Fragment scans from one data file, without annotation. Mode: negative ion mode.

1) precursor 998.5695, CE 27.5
mzs = np.array([925.9447,702.2078,232.2914,105.3159,70.3568])
intensities = np.array([428,421,376,357,999])

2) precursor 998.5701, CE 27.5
mzs = np.array([892.0361,878.0596,779.4804,713.2518,556.8254,408.7659,403.7836,251.9762,125.1685,115.9102,93.8556])
intensities = np.array([901,999,913,989,968,974,984,880,793,833,869])

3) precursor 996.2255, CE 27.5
mzs = np.array([610.1496,609.1461,301.0346,300.0276,271.0248,255.0298,243.0297,178.9987,151.0038])
intensities = np.array([131,999,235,633,327,155,49,35,66])

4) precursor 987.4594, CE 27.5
mzs = np.array([943.4665,885.4680,868.4552,867.4536,823.4264,607.2406,371.1494,353.1395,327.1604,327.1229,311.1295,309.1499,301.1434,283.1340,277.2166,228.0424,227.0351,200.0482,199.0400,172.0532,159.0451,75.0088])
intensities = np.array([163,92,184,999,146,75,66,260,85,70,100,144,104,571,65,141,376,83,169,89,57,128])

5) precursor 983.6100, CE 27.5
mzs = np.array([909.5734,212.0797,211.0764,210.0686])
intensities = np.array([40,50,999,145])

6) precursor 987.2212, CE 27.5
mzs = np.array([609.1250,463.0879,333.0979,301.0352,300.0275,289.1084,271.0248,257.0821,205.0870,192.0424,191.0351,177.0922,173.0244,163.0403,148.0533,147.0453,145.0295,135.0453,122.0375,121.0296,118.9989,108.0218])
intensities = np.array([409,100,120,113,224,469,102,135,163,142,999,203,68,290,58,181,61,270,60,136,86,73])

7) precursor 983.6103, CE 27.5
mzs = np.array([909.5733,212.0797,211.0764,210.0687])
intensities = np.array([42,52,999,158])

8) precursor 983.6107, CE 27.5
mzs = np.array([212.0800,211.0765,210.0688])
intensities = np.array([52,999,148])

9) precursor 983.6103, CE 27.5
mzs = np.array([909.5732,212.0797,211.0764,210.0686])
intensities = np.array([44,51,999,139])

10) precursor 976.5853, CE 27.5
mzs = np.array([916.9326,260.3771,196.3405,153.1070,144.7187,136.0339,88.1704,73.5024,70.3555,70.3522])
intensities = np.array([537,401,383,386,362,376,334,405,464,999])

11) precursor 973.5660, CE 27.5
mzs = np.array([482.2633,481.2573,397.1344,277.2174,255.2327,253.2170,245.0431,171.0067,152.9960,78.9590])
intensities = np.array([97,999,41,102,65,250,544,95,376,257])

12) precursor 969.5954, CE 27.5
mzs = np.array([895.5598,212.0798,211.0764,210.0686])
intensities = np.array([40,51,999,151])

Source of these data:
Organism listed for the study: Nephrolepis auriculata
Acquired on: Q Exactive
Study: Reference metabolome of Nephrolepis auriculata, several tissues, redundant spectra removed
